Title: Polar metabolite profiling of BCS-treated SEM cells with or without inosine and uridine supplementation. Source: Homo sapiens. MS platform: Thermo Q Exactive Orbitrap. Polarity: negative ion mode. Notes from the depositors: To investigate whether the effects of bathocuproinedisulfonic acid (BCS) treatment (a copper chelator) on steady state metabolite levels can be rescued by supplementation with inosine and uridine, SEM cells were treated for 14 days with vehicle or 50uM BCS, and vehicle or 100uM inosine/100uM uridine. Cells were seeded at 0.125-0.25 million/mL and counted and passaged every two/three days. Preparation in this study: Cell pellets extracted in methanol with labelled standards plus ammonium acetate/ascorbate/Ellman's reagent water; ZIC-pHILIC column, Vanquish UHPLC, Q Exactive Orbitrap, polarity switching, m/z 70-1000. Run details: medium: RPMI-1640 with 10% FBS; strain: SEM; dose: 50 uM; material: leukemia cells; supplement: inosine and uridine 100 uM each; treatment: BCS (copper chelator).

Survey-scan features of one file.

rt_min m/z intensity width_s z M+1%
12.05 201.041 1.3e5 13 - -
12.05 151.982 1.3e5 19 - -
12.05 143.073 9.5e4 9 - -
12.07 307.031 1.8e5 18 - -
12.07 312.008 1.2e5 9 - -
12.07 477.069 1.1e5 14 - -
12.07 217.018 1.1e5 8 - -
12.07 402.995 8.6e4 15 - -
12.09 197.958 2.1e5 5 - -
12.09 94.996 1.2e5 5 - -
12.09 351.057 1.1e5 10 - -
12.09 153.021 9.2e4 67 - -
12.09 175.033 8.5e4 23 - -
12.09 335.062 7.6e4 37 - -
12.11 259.961 1.1e5 15 - -
12.11 219.051 9.9e4 8 - -
12.13 449.057 1.9e5 18 - -
12.13 197.948 7.3e4 8 - -
12.15 138.003 5.5e4 19 - -
12.15 92.027 4.7e4 67 - -
12.17 80.965 9.4e5 51 - -
12.17 396.970 1.8e5 42 - -
12.17 375.038 1.4e5 10 - -
12.17 189.041 1.1e5 21 - -
12.19 258.985 1.0e5 17 - -
12.19 142.016 6.8e4 16 - -
12.19 138.966 5.7e4 20 - -
12.19 171.989 5.4e4 22 - -
12.21 426.057 3.9e5 30 - -
12.21 172.026 2.9e5 36 - -
12.21 341.073 2.6e5 15 1 13
12.21 155.019 9.3e4 76 - -
12.21 112.005 9.2e4 172 - -
12.21 144.032 6.4e4 44 - -
12.23 427.054 1.4e6 32 1 16
12.23 87.009 5.5e5 13 - -
12.23 117.021 4.5e5 8 - -
12.23 261.025 4.0e5 23 1 12
12.23 385.062 1.6e5 25 - -
12.23 539.069 1.3e5 18 - -
12.23 286.919 1.3e5 19 - -
12.23 134.995 1.2e5 24 - -
12.23 431.047 9.2e4 26 - -
12.23 288.917 6.7e4 19 - -
12.23 533.078 6.2e4 38 - -
12.23 336.327 5.6e4 56 - -
12.23 279.036 4.5e4 50 - -
12.25 512.955 1.7e5 31 - -
12.25 339.046 1.3e5 14 - -
12.25 379.006 6.5e4 50 - -
12.25 197.967 6.0e4 11 - -
12.25 171.031 5.0e4 23 - -
12.25 152.982 4.1e4 7 - -
12.25 130.089 3.7e4 11 - -
12.27 110.026 4.3e5 208 - -
12.27 228.014 4.7e4 29 - -
12.27 212.003 4.5e4 19 - -
12.29 96.960 1.2e6 7 - -
12.29 323.062 1.3e5 14 - -
12.29 158.995 1.1e5 18 - -
12.29 516.965 9.9e4 14 - -
12.29 353.036 8.3e4 19 - -
12.29 312.172 6.3e4 19 - -
12.31 150.021 5.2e4 115 - -
12.31 365.009 3.3e4 10 - -
12.33 116.008 3.7e4 11 - -
12.33 159.067 3.7e4 8 - -
12.33 513.958 3.4e4 12 - -
12.35 579.028 1.9e5 11 - -
12.35 124.005 5.6e4 6 - -
12.35 497.078 4.7e4 31 - -
12.35 116.000 4.6e4 23 - -
12.37 96.960 1.2e6 7 - -
12.37 293.015 1.4e5 27 - -
12.37 175.018 9.0e4 8 - -
12.37 381.031 6.9e4 17 - -
12.37 116.980 6.2e4 8 - -
12.37 116.989 6.0e4 11 - -
12.37 235.171 4.5e4 12 - -
12.37 131.084 4.5e4 18 - -
12.37 236.932 3.8e4 16 - -
12.37 191.016 3.1e4 10 - -
12.37 111.030 2.5e4 14 - -
12.39 87.009 5.2e5 11 - -
12.39 118.989 8.6e4 24 - -
12.39 309.046 7.0e4 40 - -
12.39 315.995 6.3e4 28 - -
12.39 523.074 4.0e4 10 - -
12.39 408.060 2.5e4 5 - -
12.41 451.073 2.4e5 41 - -
12.41 297.883 1.6e5 53 - -
12.41 387.057 9.4e4 19 - -
12.41 193.009 7.6e4 109 - -
12.41 146.995 6.2e4 13 - -
12.41 392.047 4.3e4 13 - -
12.41 221.155 3.4e4 19 - -
12.41 467.066 2.7e4 12 - -
12.43 235.046 6.4e4 36 - -
12.43 422.996 6.2e4 149 - -
12.43 371.025 4.5e4 22 - -
12.43 193.025 4.3e4 40 - -
12.43 215.986 3.7e4 6 - -
12.43 314.041 2.7e4 8 - -
12.45 361.041 5.4e5 17 - -
12.45 321.046 2.7e5 17 1 16
12.45 199.009 2.1e5 75 - -
12.45 350.045 1.7e5 19 1 22
12.45 299.880 5.3e4 46 - -
12.45 505.064 5.0e4 12 - -
12.45 224.907 3.8e4 18 - -
12.45 413.014 3.6e4 13 - -
12.47 515.088 1.5e5 26 - -
12.47 268.046 4.4e4 29 - -
12.47 152.982 4.2e4 14 - -
12.47 398.957 3.5e4 22 - -
12.47 393.067 2.6e4 8 - -
12.49 312.036 1.3e6 19 1 14
12.49 341.015 6.3e4 16 - -
12.49 250.948 3.6e4 13 - -
12.51 294.993 9.7e4 95 - -
12.51 522.986 7.6e4 26 - -
12.51 545.950 7.5e4 20 - -
12.51 356.026 7.1e4 22 - -
12.51 375.105 4.2e4 10 - -
12.51 281.248 3.4e4 12 - -
12.51 373.041 3.3e4 18 - -
12.53 349.041 1.2e6 19 - -
12.53 345.058 1.5e5 11 - -
12.53 392.036 6.6e4 25 - -
12.53 449.038 5.0e4 24 - -
12.53 411.047 4.3e4 14 - -
12.55 503.981 3.8e5 32 - -
12.55 390.036 1.1e5 26 - -
12.55 130.089 3.7e4 24 - -
12.55 130.016 3.5e4 35 - -
12.55 288.975 2.7e4 8 - -
12.57 127.005 9.0e5 51 - -
12.57 87.009 4.6e5 6 - -
12.57 543.951 3.8e5 30 1 28
12.57 112.990 3.2e5 78 - -
12.57 159.031 2.5e5 22 - -
12.57 271.473 1.8e5 24 - -
12.57 175.018 7.2e4 19 - -
12.57 365.009 3.2e4 13 - -
12.57 379.052 3.1e4 11 - -
12.57 469.083 2.9e4 16 - -
12.59 231.015 2.8e5 18 - -
12.59 295.885 2.0e5 47 - -
12.59 175.034 8.6e4 29 - -
12.59 187.997 4.9e4 10 - -
12.59 241.036 4.7e4 43 - -
12.59 424.054 3.9e4 24 - -
12.59 359.043 3.8e4 12 - -
12.59 135.972 3.2e4 7 - -
12.59 185.156 2.8e4 12 - -
12.61 521.983 6.0e5 32 - -
12.61 426.937 4.8e5 50 - -
12.61 428.933 7.3e4 41 - -
12.61 215.020 4.7e4 13 - -
12.61 565.105 3.0e4 6 - -
12.63 289.020 3.8e5 19 1 16
12.63 169.015 2.8e5 20 - -
12.63 187.026 1.5e5 19 - -
12.63 504.984 8.8e4 26 - -
12.63 442.017 6.8e4 38 - -
12.63 335.026 6.1e4 49 - -
12.63 493.064 5.1e4 41 - -
12.63 159.067 4.9e4 10 - -
12.63 243.015 4.8e4 31 - -
12.63 240.053 4.5e4 23 - -
12.63 118.006 4.5e4 99 - -
12.63 197.010 4.3e4 19 - -
12.63 258.025 3.9e4 19 - -
12.65 245.030 3.6e5 17 1 13
12.65 185.010 1.3e5 18 - -
12.65 185.970 1.2e5 43 - -
12.65 230.963 6.9e4 46 - -
12.65 405.067 6.8e4 44 - -
12.65 397.043 4.7e4 37 - -
12.65 202.984 4.3e4 16 - -
12.65 277.020 4.1e4 26 - -
12.65 311.880 3.8e4 25 - -
12.65 557.082 3.5e4 5 - -
12.65 790.941 2.9e4 17 - -
12.67 208.977 9.8e4 13 - -
12.67 427.940 8.6e4 46 - -
12.67 565.935 5.2e4 35 - -
12.67 255.015 4.8e4 22 - -
12.67 166.045 4.0e4 60 - -
12.67 217.977 4.0e4 10 - -
12.67 135.034 2.9e4 20 - -
12.67 121.001 2.5e4 14 - -
12.69 378.037 7.6e4 16 - -
12.69 466.975 7.5e4 17 - -
12.69 286.971 5.0e4 12 - -
12.69 112.014 4.6e4 111 - -
12.69 199.026 4.5e4 64 - -
12.69 113.037 3.5e4 18 - -
12.69 198.018 3.4e4 12 - -
12.69 226.182 3.3e4 19 - -
12.71 143.000 5.9e5 28 1 7
12.71 101.025 5.6e5 47 - -
12.71 303.036 4.0e5 18 1 15
12.71 379.032 2.9e5 14 1 14
12.71 157.015 2.6e5 20 - -
12.71 219.015 2.2e5 19 - -
12.71 231.955 1.2e5 28 - -
12.71 139.005 1.1e5 29 - -
12.71 138.969 9.6e4 24 - -
12.71 584.977 4.9e4 27 - -
12.71 200.009 3.9e4 10 - -
12.71 138.972 3.3e4 14 - -
12.71 216.993 3.2e4 8 - -
12.73 124.989 2.9e5 14 - -
12.73 285.025 1.6e5 19 - -
12.73 231.051 1.2e5 17 - -
12.73 167.000 9.5e4 19 - -
12.73 369.008 9.5e4 17 - -
12.73 184.962 5.0e4 34 - -
12.73 490.874 4.6e4 38 - -
12.73 171.031 4.2e4 57 - -
12.73 146.026 3.9e4 40 - -
12.73 391.052 3.8e4 14 - -
12.73 586.992 3.7e4 10 - -
12.73 245.039 3.1e4 5 - -
12.73 316.031 3.0e4 11 - -
12.73 221.083 2.9e4 19 - -
12.75 229.959 9.8e5 32 - -
12.75 205.000 9.4e4 24 - -
12.75 174.014 6.0e4 20 - -
12.75 210.034 5.2e4 37 - -
12.75 450.999 3.6e4 13 - -
12.75 90.971 3.5e4 69 - -
12.75 425.003 2.9e4 7 - -
12.75 201.005 2.5e4 10 - -
12.77 87.009 4.6e5 13 - -
12.77 301.020 8.2e4 34 - -
12.77 210.987 7.0e4 19 - -
12.77 265.056 4.6e4 40 - -
12.77 567.065 4.3e4 45 - -
12.77 213.004 3.4e4 7 - -
12.77 408.059 2.7e4 19 - -
12.79 113.979 7.1e4 14 - -
12.79 327.857 6.2e4 19 - -
12.79 329.855 4.2e4 14 - -
12.79 173.046 4.0e4 22 - -
12.79 330.969 3.1e4 10 - -
12.79 659.092 2.8e4 10 - -
12.79 361.023 2.7e4 19 - -
12.81 187.967 9.4e5 17 1 6
12.81 591.085 8.5e4 23 - -
12.81 229.036 6.7e4 35 - -
12.81 235.010 4.2e4 11 - -
12.81 241.218 3.7e4 14 - -
12.81 522.062 3.2e4 5 - -
12.81 155.036 3.0e4 7 - -
12.81 98.743 2.3e4 10 - -
12.83 407.027 8.2e4 42 - -
12.83 85.004 6.2e4 91 - -
12.83 403.052 3.7e4 33 - -
12.83 206.031 3.2e4 12 - -
12.83 359.024 2.8e4 22 - -
12.85 143.977 4.1e5 16 - -
12.85 307.031 2.5e5 19 - -
12.85 393.048 4.5e4 29 - -
12.85 317.051 3.5e4 10 - -
12.87 87.009 4.7e5 7 - -
12.87 217.017 3.7e4 8 - -
12.87 334.998 3.4e4 16 - -
12.87 185.119 3.1e4 8 - -
12.87 182.994 2.9e4 8 - -
12.89 125.997 4.5e4 12 - -
12.91 292.978 1.6e5 20 - -
12.91 72.993 1.3e5 23 - -
12.91 368.055 8.6e4 42 - -
12.91 146.019 8.4e4 48 - -
12.91 235.046 2.5e4 12 - -
12.93 365.036 2.3e5 20 1 14
12.93 373.022 1.8e5 12 - -
12.93 521.059 1.6e5 37 - -
12.93 389.017 7.3e4 27 - -
12.93 246.953 5.2e4 23 - -
12.93 291.981 4.5e4 14 - -
12.93 372.026 4.1e4 8 - -
12.93 218.945 4.1e4 135 - -
12.93 180.031 3.8e4 20 - -
12.93 118.024 3.6e4 19 - -
12.93 159.067 3.6e4 11 - -
12.93 398.957 3.3e4 16 - -
12.93 175.088 3.1e4 13 - -
12.93 437.057 2.9e4 27 - -
12.93 313.878 2.4e4 8 - -
12.95 99.009 6.2e5 75 1 6
12.95 370.955 2.0e5 22 - -
12.95 180.977 4.5e4 17 - -
12.95 197.997 4.0e4 17 - -
12.95 185.156 3.2e4 33 - -
12.95 215.001 2.9e4 8 - -
12.97 335.043 1.7e5 8 - -
12.99 210.992 9.2e4 13 - -
12.99 448.932 3.6e4 22 - -
12.99 88.040 3.4e4 28 - -
12.99 265.148 2.7e4 10 - -
12.99 174.938 2.6e4 14 - -
12.99 130.052 2.3e4 22 - -
13.01 369.959 4.5e4 22 - -
13.01 173.083 3.2e4 6 - -
13.01 135.021 3.2e4 28 - -
13.03 119.036 4.8e4 114 - -
13.03 343.031 4.4e4 41 - -
13.03 537.054 3.7e4 16 - -
13.03 522.062 3.2e4 11 - -
13.03 183.001 2.6e4 6 - -
13.05 467.068 3.8e4 37 - -
13.05 516.966 3.5e4 16 - -
13.05 210.034 3.5e4 84 - -
13.05 187.062 2.5e4 6 - -
13.07 319.031 3.7e5 30 1 14
13.07 322.067 1.4e5 13 - -
13.07 140.984 8.0e4 17 - -
13.07 394.938 7.4e4 48 - -
13.07 386.008 5.0e4 14 - -
13.07 520.062 4.6e4 31 - -
13.07 237.004 3.9e4 64 - -
13.07 505.064 3.6e4 11 - -
13.07 790.941 3.1e4 6 - -
13.07 367.040 3.0e4 13 - -
13.07 160.026 2.9e4 28 - -
13.07 394.756 2.4e4 19 - -
13.09 216.052 1.9e5 13 - -
13.09 159.529 1.9e5 14 - -
13.09 440.011 9.6e4 14 - -
13.09 424.036 7.1e4 11 - -
13.09 284.041 5.1e4 22 - -
13.09 196.062 4.1e4 14 - -
13.09 365.009 3.1e4 13 - -
13.09 509.059 2.4e4 19 - -
13.11 367.052 5.9e5 74 - -
13.11 332.062 1.9e5 4 - -
13.11 359.043 1.7e5 7 - -
13.11 351.057 1.6e5 6 - -
13.11 570.998 1.4e5 17 - -
13.11 276.987 8.0e4 58 - -
13.11 393.048 4.4e4 8 - -
13.11 128.529 3.3e4 8 - -
13.11 98.743 2.5e4 25 - -
13.13 345.058 5.3e5 16 1 18
13.13 240.052 4.6e5 12 1 10
13.13 418.030 1.8e5 12 - -
13.13 373.041 1.7e5 19 1 32
13.13 502.013 6.5e4 13 - -
13.13 663.115 6.0e4 11 - -
13.13 172.063 5.6e4 12 - -
13.13 461.993 5.4e4 16 - -
13.13 425.038 4.9e4 17 - -
13.13 185.083 4.8e4 37 - -
13.13 635.093 4.3e4 14 - -
13.13 277.020 3.9e4 12 - -
13.13 523.075 3.9e4 17 - -
13.13 138.972 3.3e4 18 - -
13.15 342.044 4.2e5 13 1 13
13.15 257.030 1.8e5 24 - -
13.15 364.026 1.1e5 14 - -
13.15 179.000 6.7e4 19 - -
13.15 159.067 3.7e4 12 - -
13.15 480.071 3.5e4 10 - -
13.15 243.051 3.4e4 20 - -
13.15 293.997 3.3e4 11 - -
13.17 209.010 9.8e4 17 - -
13.17 318.047 3.8e4 27 - -
13.17 171.001 3.1e4 72 - -
13.17 572.001 3.1e4 22 - -
13.17 245.039 2.9e4 96 - -
13.17 375.057 2.8e4 12 - -
13.17 279.036 2.4e4 10 - -
13.19 539.069 5.6e4 34 - -
13.21 419.047 3.4e5 18 1 18
13.21 239.020 4.8e4 30 - -
13.21 355.052 3.4e4 7 - -
13.21 221.083 2.9e4 13 - -
13.21 166.024 2.8e4 7 - -
13.24 321.047 1.5e5 33 - -
13.24 396.970 1.4e5 13 - -
13.24 189.956 5.1e4 16 - -
13.24 335.062 4.8e4 19 - -
13.24 215.020 4.1e4 52 - -
13.24 126.987 3.5e4 138 - -
13.24 173.047 2.8e4 19 - -
13.26 231.948 1.2e6 18 1 7
13.26 275.041 6.2e5 22 - -
13.26 435.078 2.5e5 37 1 21
13.26 187.959 1.4e5 22 - -
13.26 372.971 1.0e5 76 - -
13.26 329.846 7.6e4 22 - -
13.26 291.025 5.6e4 18 - -
13.26 226.182 3.8e4 36 - -
13.26 185.119 3.4e4 51 - -
13.26 88.040 3.2e4 18 - -
13.26 143.036 2.9e4 29 - -
13.28 331.844 7.7e4 21 - -
